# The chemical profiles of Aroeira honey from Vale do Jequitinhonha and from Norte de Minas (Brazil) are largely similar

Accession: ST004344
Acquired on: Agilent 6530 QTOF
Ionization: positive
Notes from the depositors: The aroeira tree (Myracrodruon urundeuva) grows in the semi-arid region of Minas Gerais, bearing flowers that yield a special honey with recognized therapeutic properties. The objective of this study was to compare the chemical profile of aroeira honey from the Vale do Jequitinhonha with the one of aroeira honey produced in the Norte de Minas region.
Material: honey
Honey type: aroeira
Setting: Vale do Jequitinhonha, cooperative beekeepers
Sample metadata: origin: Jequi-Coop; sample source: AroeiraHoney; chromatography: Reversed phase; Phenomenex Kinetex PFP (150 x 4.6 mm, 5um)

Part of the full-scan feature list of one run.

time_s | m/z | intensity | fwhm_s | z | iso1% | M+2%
150 | 351.062 | 1.5e3 | 3 | - | - | -
150 | 105.070 | 1.5e3 | 4 | - | - | -
150 | 228.088 | 1.4e3 | 5 | - | - | -
150 | 197.045 | 1.3e3 | 4 | - | - | -
150 | 617.170 | 1.1e3 | 6 | - | - | -
150 | 811.274 | 1.1e3 | 6 | - | - | -
150 | 179.035 | 1.1e3 | 3 | - | - | -
150 | 100.048 | 9.7e2 | 3 | - | - | -
150 | 369.119 | 3.2e3 | 5 | - | - | -
150 | 121.065 | 2.6e3 | 6 | - | - | -
150 | 141.055 | 2.5e3 | 6 | - | - | -
150 | 113.024 | 2.5e3 | 7 | - | - | -
150 | 613.194 | 2.0e3 | 5 | - | - | -
150 | 565.177 | 1.7e3 | 4 | - | - | -
150 | 797.234 | 1.6e3 | 7 | - | - | -
150 | 721.223 | 1.5e3 | 4 | - | - | -
150 | 187.065 | 1.5e3 | 5 | - | - | -
150 | 919.292 | 1.5e3 | 4 | - | - | -
150 | 333.094 | 1.5e3 | 4 | - | - | -
150 | 703.206 | 1.3e3 | 6 | - | - | -
150 | 667.246 | 1.2e3 | 8 | - | - | -
150 | 380.108 | 1.0e3 | 3 | - | - | -
150 | 685.198 | 9.7e2 | 3 | - | - | -
151 | 444.173 | 9.2e2 | 3 | - | - | -
151 | 421.134 | 1.9e3 | 5 | - | - | -
151 | 126.056 | 1.7e3 | 10 | - | - | -
151 | 213.080 | 1.3e3 | 3 | - | - | -
152 | 666.246 | 4.1e3 | 9 | 1 | 29 | -
152 | 687.177 | 3.7e3 | 6 | 1 | 35 | -
152 | 276.108 | 2.7e3 | 4 | - | - | -
152 | 296.134 | 2.6e3 | 5 | - | - | -
152 | 1319.412 | 2.5e3 | 5 | 1 | 58 | -
152 | 653.192 | 2.2e3 | 9 | - | - | -
152 | 279.124 | 1.4e3 | 5 | - | - | -
152 | 1326.406 | 1.0e3 | 3 | - | - | -
152 | 1643.518 | 9.5e2 | 4 | - | - | -
152 | 162.113 | 3.0e3 | 3 | - | - | -
152 | 338.155 | 2.3e3 | 6 | - | - | -
152 | 320.144 | 2.0e3 | 5 | - | - | -
152 | 102.082 | 1.7e3 | 2 | - | - | -
152 | 815.240 | 9.9e2 | 4 | - | - | -
153 | 1157.359 | 3.5e3 | 5 | 1 | 59 | 39
153 | 100.076 | 1.6e3 | 3 | - | - | -
153 | 259.043 | 9.7e2 | 5 | - | - | -
153 | 362.149 | 1.9e3 | 6 | - | - | -
153 | 828.298 | 1.4e3 | 9 | - | - | -
153 | 1001.306 | 1.4e3 | 7 | 2 | 81 | -
153 | 1244.383 | 1.0e3 | 3 | 2 | 88 | -
154 | 848.257 | 3.2e3 | 4 | 2 | 71 | -
154 | 310.096 | 3.1e3 | 5 | - | - | -
154 | 929.281 | 2.2e3 | 5 | 2 | 89 | -
154 | 1010.311 | 2.0e3 | 6 | 2 | 93 | -
154 | 1082.329 | 1.4e3 | 7 | 2 | 94 | -
154 | 1163.354 | 1.3e3 | 4 | 2 | 78 | -
154 | 1253.384 | 1.3e3 | 5 | 2 | 93 | -
154 | 928.259 | 9.7e2 | 3 | - | - | -
154 | 522.204 | 3.7e3 | 4 | 1 | 31 | -
154 | 848.250 | 2.5e3 | 4 | 2 | 92 | -
154 | 1010.303 | 2.3e3 | 5 | 2 | 80 | -
154 | 1091.332 | 2.1e3 | 5 | 2 | 76 | -
154 | 289.057 | 1.9e3 | 4 | - | - | -
154 | 515.144 | 1.9e3 | 4 | - | - | -
154 | 758.224 | 1.9e3 | 4 | 1 | 64 | -
154 | 1015.300 | 1.8e3 | 9 | - | - | -
154 | 577.107 | 1.7e3 | 4 | - | - | -
154 | 694.188 | 1.6e3 | 8 | - | - | -
154 | 856.240 | 1.5e3 | 7 | 2 | 76 | -
154 | 775.216 | 1.4e3 | 6 | 2 | 52 | -
154 | 361.156 | 1.4e3 | 4 | - | - | -
154 | 1018.297 | 1.4e3 | 6 | 2 | 84 | -
154 | 920.279 | 1.4e3 | 3 | 2 | 100 | -
154 | 441.091 | 1.3e3 | 3 | - | - | -
154 | 839.249 | 1.3e3 | 4 | - | - | -
154 | 365.058 | 1.3e3 | 3 | - | - | -
154 | 210.077 | 1.3e3 | 4 | - | - | -
154 | 1172.356 | 1.3e3 | 5 | 2 | 99 | -
154 | 1176.364 | 1.1e3 | 5 | 1 | 94 | -
154 | 1334.406 | 1.0e3 | 7 | 2 | 111 | -
154 | 1325.906 | 1.0e3 | 4 | - | - | -
155 | 767.228 | 3.6e3 | 5 | 2 | 70 | -
155 | 244.065 | 3.6e3 | 5 | - | - | -
155 | 368.114 | 3.4e3 | 7 | - | - | -
155 | 1181.363 | 2.0e3 | 7 | 1 | 84 | -
155 | 157.008 | 1.9e3 | 5 | - | - | -
155 | 596.173 | 1.5e3 | 4 | - | - | -
155 | 1343.416 | 1.4e3 | 4 | 2 | 86 | -
155 | 677.196 | 1.3e3 | 9 | - | - | -
155 | 937.268 | 1.3e3 | 5 | - | - | -
155 | 840.260 | 1.3e3 | 4 | - | - | -
155 | 245.057 | 1.2e3 | 2 | - | - | -
155 | 613.666 | 1.2e3 | 5 | - | - | -
155 | 331.058 | 1.0e3 | 4 | - | - | -
155 | 596.668 | 9.6e2 | 5 | - | - | -
155 | 1019.311 | 3.5e3 | 8 | 2 | 75 | -
155 | 277.001 | 3.3e3 | 5 | - | - | -
155 | 1100.336 | 2.8e3 | 6 | 2 | 71 | -
155 | 420.164 | 2.6e3 | 4 | - | - | -
155 | 460.156 | 2.5e3 | 3 | - | - | -
155 | 277.091 | 1.9e3 | 3 | - | - | -
155 | 232.129 | 1.7e3 | 9 | - | - | -
155 | 1262.388 | 1.7e3 | 6 | 2 | 88 | -
155 | 184.072 | 1.5e3 | 8 | - | - | -
155 | 1108.328 | 1.5e3 | 4 | 2 | 85 | -
155 | 1181.866 | 1.4e3 | 7 | 2 | 120 | -
155 | 169.006 | 1.3e3 | 3 | - | - | -
155 | 126.056 | 1.2e3 | 4 | - | - | -
155 | 124.998 | 1.2e3 | 3 | - | - | -
155 | 286.093 | 1.1e3 | 4 | - | - | -
155 | 1011.824 | 1.1e3 | 8 | 2 | 97 | -
155 | 442.105 | 1.0e3 | 5 | - | - | -
155 | 622.670 | 1.0e3 | 5 | - | - | -
155 | 939.793 | 9.9e2 | 2 | - | - | -
155 | 391.288 | 9.5e2 | 6 | - | - | -
156 | 416.167 | 3.7e3 | 4 | - | - | -
156 | 946.275 | 2.4e3 | 9 | 2 | 85 | -
156 | 1175.370 | 2.2e3 | 9 | - | - | -
156 | 129.066 | 2.0e3 | 3 | - | - | -
156 | 1352.420 | 1.2e3 | 8 | 2 | 131 | -
156 | 228.087 | 1.2e3 | 5 | - | - | -
156 | 168.074 | 1.2e3 | 2 | - | - | -
156 | 204.086 | 2.5e3 | 9 | - | - | -
156 | 1027.298 | 2.4e3 | 9 | 2 | 79 | -
156 | 1021.835 | 2.2e3 | 6 | - | - | -
156 | 1361.414 | 1.2e3 | 2 | - | - | -
156 | 214.082 | 1.1e3 | 4 | - | - | -
157 | 1481.466 | 1.2e3 | 9 | 1 | 71 | -
157 | 1320.415 | 1.0e3 | 3 | - | - | -
157 | 458.187 | 3.3e3 | 4 | - | - | -
157 | 576.252 | 1.7e3 | 2 | - | - | -
157 | 649.215 | 1.6e3 | 3 | - | - | -
157 | 1337.423 | 1.2e3 | 8 | 1 | 76 | -
157 | 1643.513 | 1.2e3 | 3 | 1 | 85 | -
157 | 778.734 | 9.8e2 | 4 | - | - | -
157 | 270.099 | 9.3e2 | 3 | - | - | -
158 | 1355.435 | 1.5e3 | 5 | - | - | -
158 | 708.226 | 2.0e3 | 5 | - | - | -
158 | 686.709 | 1.2e3 | 3 | - | - | -
159 | 1288.390 | 2.7e3 | 5 | 2 | 102 | -
159 | 1271.394 | 1.8e3 | 8 | 1 | 118 | -
159 | 156.077 | 1.7e3 | 6 | - | - | -
159 | 244.943 | 1.3e3 | 9 | - | - | -
159 | 1176.375 | 1.2e3 | 4 | - | - | -
159 | 1022.333 | 1.1e3 | 5 | - | - | -
159 | 1532.989 | 9.8e2 | 4 | 2 | 95 | -
159 | 1353.429 | 9.4e2 | 7 | 2 | 106 | -
159 | 947.779 | 9.2e2 | 6 | - | - | -
159 | 947.279 | 1.7e3 | 8 | - | - | -
159 | 773.105 | 1.6e3 | 6 | - | - | -
159 | 526.148 | 1.5e3 | 12 | - | - | -
159 | 297.127 | 1.2e3 | 5 | - | - | -
159 | 649.178 | 1.1e3 | 3 | - | - | -
160 | 1361.428 | 3.7e3 | 3 | 2 | 90 | -
160 | 1101.354 | 3.4e3 | 4 | 2 | 109 | -
160 | 696.211 | 2.4e3 | 8 | - | - | -
160 | 786.224 | 1.9e3 | 7 | - | - | -
160 | 1442.457 | 1.7e3 | 3 | 2 | 116 | -
160 | 282.110 | 1.5e3 | 7 | - | - | -
160 | 1369.415 | 1.5e3 | 4 | 2 | 88 | -
160 | 549.142 | 1.5e3 | 6 | - | - | -
160 | 498.068 | 1.2e3 | 2 | - | - | -
160 | 783.220 | 1.2e3 | 5 | 2 | 88 | -
160 | 1035.310 | 1.0e3 | 5 | 2 | 135 | -
160 | 140.069 | 9.5e2 | 5 | - | - | -
160 | 849.270 | 3.7e3 | 5 | 2 | 73 | -
160 | 613.162 | 3.5e3 | 4 | 2 | 50 | -
160 | 414.152 | 3.2e3 | 3 | - | - | -
160 | 248.113 | 3.1e3 | 4 | - | - | -
160 | 871.251 | 2.3e3 | 4 | 1 | 40 | -
160 | 1198.357 | 2.2e3 | 5 | 2 | 90 | -
160 | 1271.896 | 1.8e3 | 8 | 2 | 116 | -
160 | 383.080 | 1.7e3 | 7 | - | - | -
160 | 1182.882 | 1.4e3 | 9 | 2 | 72 | -
160 | 305.079 | 1.3e3 | 6 | - | - | -
160 | 930.802 | 1.2e3 | 5 | - | - | -
160 | 450.160 | 1.2e3 | 6 | - | - | -
160 | 1225.326 | 1.1e3 | 2 | - | - | -
160 | 529.258 | 1.1e3 | 5 | - | - | -
160 | 308.132 | 1.1e3 | 3 | - | - | -
161 | 395.116 | 3.8e3 | 3 | - | - | -
161 | 705.187 | 3.8e3 | 12 | 1 | 36 | -
161 | 439.054 | 3.3e3 | 9 | - | - | -
161 | 174.113 | 3.1e3 | 2 | - | - | -
161 | 687.216 | 2.8e3 | 4 | 2 | 51 | -
161 | 1063.264 | 2.8e3 | 8 | 1 | 55 | -
161 | 508.164 | 2.7e3 | 19 | - | - | -
161 | 597.187 | 2.4e3 | 5 | - | - | -
161 | 939.290 | 2.2e3 | 10 | - | - | -
161 | 142.086 | 2.2e3 | 4 | - | - | -
161 | 346.109 | 2.1e3 | 4 | - | - | -
161 | 453.115 | 2.1e3 | 3 | - | - | -
161 | 356.146 | 2.0e3 | 8 | - | - | -
161 | 114.091 | 1.9e3 | 3 | - | - | -
161 | 286.093 | 1.8e3 | 4 | - | - | -
161 | 114.055 | 1.8e3 | 4 | - | - | -
161 | 124.076 | 1.8e3 | 4 | - | - | -
161 | 368.115 | 1.7e3 | 6 | - | - | -
161 | 407.106 | 1.7e3 | 10 | - | - | -
161 | 513.125 | 1.5e3 | 3 | - | - | -
161 | 721.150 | 1.4e3 | 4 | - | - | -
161 | 144.103 | 1.3e3 | 5 | - | - | -
161 | 204.125 | 1.3e3 | 3 | - | - | -
161 | 280.094 | 1.3e3 | 5 | - | - | -
161 | 1193.377 | 1.2e3 | 5 | - | - | -
161 | 345.103 | 1.1e3 | 10 | - | - | -
161 | 166.050 | 1.1e3 | 2 | - | - | -
161 | 511.167 | 1.1e3 | 4 | - | - | -
161 | 416.165 | 3.7e3 | 3 | - | - | -
161 | 316.114 | 3.0e3 | 4 | - | - | -
161 | 146.025 | 2.2e3 | 2 | - | - | -
161 | 298.102 | 2.2e3 | 5 | - | - | -
161 | 264.145 | 2.0e3 | 4 | - | - | -
161 | 511.126 | 1.8e3 | 7 | - | - | -
161 | 487.185 | 1.6e3 | 5 | - | - | -
161 | 396.189 | 1.6e3 | 3 | - | - | -
161 | 188.091 | 1.5e3 | 5 | - | - | -
161 | 761.230 | 1.4e3 | 3 | - | - | -
161 | 378.177 | 1.4e3 | 6 | - | - | -
161 | 101.024 | 1.1e3 | 11 | - | - | -
161 | 469.064 | 9.9e2 | 8 | - | - | -
161 | 396.037 | 9.3e2 | 13 | - | - | -
162 | 451.110 | 4.0e3 | 8 | 2 | 44 | -
162 | 264.078 | 3.1e3 | 5 | - | - | -
162 | 245.052 | 2.9e3 | 11 | - | - | -
162 | 363.096 | 2.8e3 | 8 | - | - | -
162 | 394.170 | 2.2e3 | 2 | - | - | -
162 | 379.032 | 1.8e3 | 9 | - | - | -
162 | 423.077 | 1.7e3 | 14 | - | - | -
162 | 549.094 | 1.5e3 | 8 | - | - | -
162 | 275.995 | 1.5e3 | 18 | - | - | -
162 | 361.079 | 1.3e3 | 7 | - | - | -
162 | 558.090 | 1.3e3 | 5 | - | - | -
162 | 696.712 | 1.3e3 | 4 | - | - | -
162 | 554.095 | 1.0e3 | 5 | - | - | -
162 | 189.014 | 1.0e3 | 2 | - | - | -
162 | 664.204 | 3.7e3 | 3 | - | - | -
162 | 397.043 | 3.3e3 | 10 | - | - | -
162 | 136.040 | 3.1e3 | 7 | - | - | -
162 | 146.117 | 2.8e3 | 4 | - | - | -
162 | 1047.294 | 2.7e3 | 6 | 1 | 55 | -
162 | 289.001 | 2.7e3 | 7 | - | - | -
162 | 125.048 | 2.2e3 | 9 | - | - | -
162 | 289.053 | 2.1e3 | 11 | - | - | -
162 | 901.213 | 2.1e3 | 8 | - | - | -
162 | 340.149 | 1.8e3 | 4 | - | - | -
162 | 396.143 | 1.4e3 | 9 | - | - | -
162 | 273.030 | 1.3e3 | 12 | - | - | -
162 | 182.537 | 1.2e3 | 9 | - | - | -
162 | 211.019 | 1.2e3 | 13 | - | - | -
162 | 227.041 | 1.2e3 | 6 | - | - | -
162 | 369.031 | 1.2e3 | 6 | - | - | -
162 | 361.154 | 1.1e3 | 3 | - | - | -
163 | 337.022 | 3.5e3 | 10 | - | - | -
163 | 295.012 | 2.5e3 | 13 | - | - | -
163 | 739.161 | 2.4e3 | 7 | - | - | -
163 | 1083.269 | 2.1e3 | 6 | - | - | -
163 | 354.109 | 2.1e3 | 9 | 2 | 57 | -
163 | 289.051 | 2.0e3 | 18 | - | - | -
163 | 885.240 | 1.9e3 | 8 | - | - | -
163 | 452.113 | 1.6e3 | 5 | - | - | -
163 | 657.074 | 1.4e3 | 7 | - | - | -
163 | 261.029 | 3.0e3 | 5 | - | - | -
163 | 331.061 | 2.5e3 | 14 | - | - | -
163 | 171.021 | 1.6e3 | 7 | - | - | -
163 | 1085.262 | 1.6e3 | 7 | - | - | -
163 | 434.116 | 1.5e3 | 6 | - | - | -
163 | 577.107 | 1.2e3 | 5 | - | - | -
163 | 595.073 | 1.2e3 | 11 | - | - | -
163 | 205.058 | 1.2e3 | 3 | - | - | -
163 | 1145.266 | 1.1e3 | 6 | - | - | -
164 | 198.970 | 3.9e3 | 19 | 1 | 21 | -
164 | 307.011 | 3.4e3 | 9 | - | - | -
164 | 219.018 | 3.3e3 | 26 | - | - | -
164 | 321.050 | 2.4e3 | 13 | - | - | -
164 | 382.085 | 2.3e3 | 5 | - | - | -
164 | 759.163 | 2.2e3 | 9 | - | - | -
164 | 229.029 | 2.0e3 | 8 | - | - | -
164 | 307.062 | 1.9e3 | 13 | - | - | -
164 | 279.041 | 1.8e3 | 7 | - | - | -
164 | 451.031 | 1.8e3 | 2 | - | - | -
164 | 271.042 | 1.6e3 | 8 | - | - | -
164 | 921.216 | 1.6e3 | 8 | 1 | 61 | 63
164 | 114.998 | 1.5e3 | 25 | - | - | -
164 | 168.959 | 1.4e3 | 11 | - | - | -
164 | 205.030 | 1.4e3 | 15 | - | - | -
164 | 1089.277 | 1.4e3 | 8 | - | - | -
164 | 580.104 | 1.2e3 | 9 | - | - | -
164 | 317.082 | 1.0e3 | 4 | - | - | -
164 | 247.040 | 3.7e3 | 11 | - | - | -
164 | 187.019 | 3.0e3 | 22 | - | - | -
164 | 300.109 | 2.8e3 | 8 | - | - | -
164 | 291.040 | 2.7e3 | 17 | - | - | -
164 | 707.214 | 1.7e3 | 11 | - | - | -
164 | 723.186 | 1.2e3 | 7 | - | - | -
164 | 215.109 | 1.1e3 | 3 | - | - | -
164 | 200.092 | 1.0e3 | 10 | - | - | -
164 | 156.077 | 9.3e2 | 6 | - | - | -
165 | 106.065 | 3.6e3 | 5 | - | - | -
165 | 243.016 | 1.9e3 | 6 | - | - | -
165 | 589.129 | 1.7e3 | 12 | - | - | -
165 | 272.964 | 1.7e3 | 5 | - | - | -
165 | 691.182 | 1.2e3 | 3 | - | - | -
165 | 277.052 | 2.4e3 | 16 | - | - | -
165 | 229.031 | 1.7e3 | 10 | - | - | -
165 | 137.018 | 1.5e3 | 13 | - | - | -
165 | 280.999 | 1.2e3 | 5 | - | - | -
165 | 175.020 | 1.1e3 | 6 | - | - | -
165 | 332.968 | 1.1e3 | 4 | - | - | -
166 | 191.541 | 2.7e3 | 11 | - | - | -
166 | 1089.287 | 1.3e3 | 7 | - | - | -
166 | 869.262 | 1.2e3 | 6 | - | - | -
166 | 188.969 | 1.1e3 | 6 | - | - | -
166 | 579.101 | 3.9e3 | 14 | - | - | -
166 | 261.031 | 2.5e3 | 13 | - | - | -
166 | 101.008 | 1.8e3 | 14 | - | - | -
166 | 140.985 | 1.6e3 | 6 | - | - | -
166 | 110.013 | 1.5e3 | 6 | - | - | -
166 | 131.018 | 1.5e3 | 9 | - | - | -
166 | 279.003 | 1.2e3 | 10 | - | - | -
166 | 155.949 | 1.0e3 | 5 | - | - | -
166 | 386.097 | 1.0e3 | 9 | - | - | -
167 | 199.020 | 1.8e3 | 16 | - | - | -
167 | 383.082 | 1.5e3 | 7 | - | - | -
167 | 641.097 | 1.5e3 | 12 | - | - | -
167 | 248.111 | 1.3e3 | 5 | - | - | -
167 | 263.566 | 1.3e3 | 7 | - | - | -
167 | 282.077 | 1.1e3 | 5 | - | - | -
167 | 255.069 | 1.1e3 | 4 | - | - | -
167 | 129.054 | 1.1e3 | 11 | - | - | -
167 | 144.981 | 1.1e3 | 6 | - | - | -
167 | 156.020 | 1.1e3 | 7 | - | - | -
167 | 145.009 | 3.3e3 | 21 | - | - | -
167 | 189.010 | 2.3e3 | 9 | - | - | -
167 | 581.094 | 2.0e3 | 12 | - | - | -
167 | 310.140 | 1.7e3 | 8 | - | - | -
167 | 301.050 | 1.5e3 | 14 | - | - | -
167 | 176.969 | 9.5e2 | 11 | - | - | -
168 | 433.020 | 3.3e3 | 19 | - | - | -
168 | 112.051 | 3.3e3 | 5 | - | - | -
168 | 241.028 | 1.7e3 | 15 | - | - | -
168 | 295.061 | 1.2e3 | 11 | - | - | -
168 | 231.016 | 1.1e3 | 7 | - | - | -
168 | 117.054 | 1.0e3 | 12 | - | - | -
168 | 185.004 | 9.3e2 | 3 | - | - | -
168 | 234.990 | 3.3e3 | 15 | - | - | -
168 | 296.078 | 2.2e3 | 6 | - | - | -
168 | 167.023 | 2.1e3 | 15 | - | - | -
168 | 233.123 | 1.5e3 | 11 | - | - | -
168 | 121.030 | 1.3e3 | 6 | - | - | -
168 | 132.103 | 1.2e3 | 3 | - | - | -
168 | 397.092 | 1.1e3 | 6 | - | - | -
168 | 126.054 | 1.0e3 | 4 | - | - | -
168 | 305.140 | 9.6e2 | 7 | - | - | -
169 | 296.075 | 2.5e3 | 7 | - | - | -
169 | 292.139 | 2.4e3 | 7 | - | - | -
169 | 280.129 | 1.9e3 | 10 | - | - | -
169 | 309.049 | 1.6e3 | 8 | - | - | -
169 | 273.108 | 1.6e3 | 13 | - | - | -
169 | 140.961 | 1.4e3 | 12 | - | - | -
169 | 161.026 | 1.4e3 | 12 | - | - | -
169 | 453.029 | 1.1e3 | 7 | - | - | -
169 | 192.044 | 1.1e3 | 6 | - | - | -
169 | 377.104 | 1.1e3 | 4 | - | - | -
169 | 113.963 | 1.1e3 | 9 | - | - | -
169 | 319.064 | 1.0e3 | 5 | - | - | -
169 | 114.970 | 9.8e2 | 5 | - | - | -
169 | 215.049 | 2.9e3 | 6 | - | - | -
169 | 140.987 | 2.2e3 | 29 | - | - | -
169 | 585.115 | 1.9e3 | 14 | - | - | -
169 | 170.035 | 1.9e3 | 4 | - | - | -
169 | 465.068 | 1.5e3 | 7 | - | - | -
169 | 128.987 | 1.5e3 | 7 | - | - | -
169 | 112.076 | 1.4e3 | 15 | - | - | -
169 | 415.103 | 1.3e3 | 6 | - | - | -
169 | 257.057 | 1.2e3 | 10 | - | - | -
170 | 169.008 | 3.3e3 | 22 | - | - | -
170 | 206.046 | 2.7e3 | 6 | - | - | -
170 | 597.111 | 2.5e3 | 19 | - | - | -
170 | 198.089 | 2.5e3 | 14 | - | - | -
170 | 173.027 | 1.7e3 | 11 | - | - | -
170 | 252.957 | 1.7e3 | 29 | - | - | -
170 | 129.009 | 1.3e3 | 6 | - | - | -
170 | 319.151 | 1.2e3 | 7 | - | - | -
170 | 142.995 | 1.2e3 | 12 | - | - | -
170 | 250.085 | 1.0e3 | 17 | - | - | -
170 | 218.981 | 9.5e2 | 10 | - | - | -
170 | 321.116 | 4.0e3 | 7 | - | - | -
170 | 152.986 | 2.9e3 | 22 | - | - | -
170 | 305.080 | 1.8e3 | 6 | - | - | -
170 | 244.941 | 1.7e3 | 29 | - | - | -
170 | 279.161 | 1.2e3 | 5 | - | - | -
170 | 528.231 | 1.2e3 | 4 | - | - | -
170 | 136.991 | 1.0e3 | 17 | - | - | -
170 | 149.060 | 1.0e3 | 3 | - | - | -
170 | 487.186 | 9.7e2 | 5 | - | - | -
171 | 110.047 | 2.7e3 | 8 | - | - | -
171 | 125.020 | 2.7e3 | 9 | - | - | -
171 | 279.039 | 2.1e3 | 17 | - | - | -
171 | 468.173 | 1.7e3 | 10 | - | - | -
171 | 112.992 | 1.2e3 | 14 | - | - | -
171 | 171.023 | 1.2e3 | 8 | - | - | -
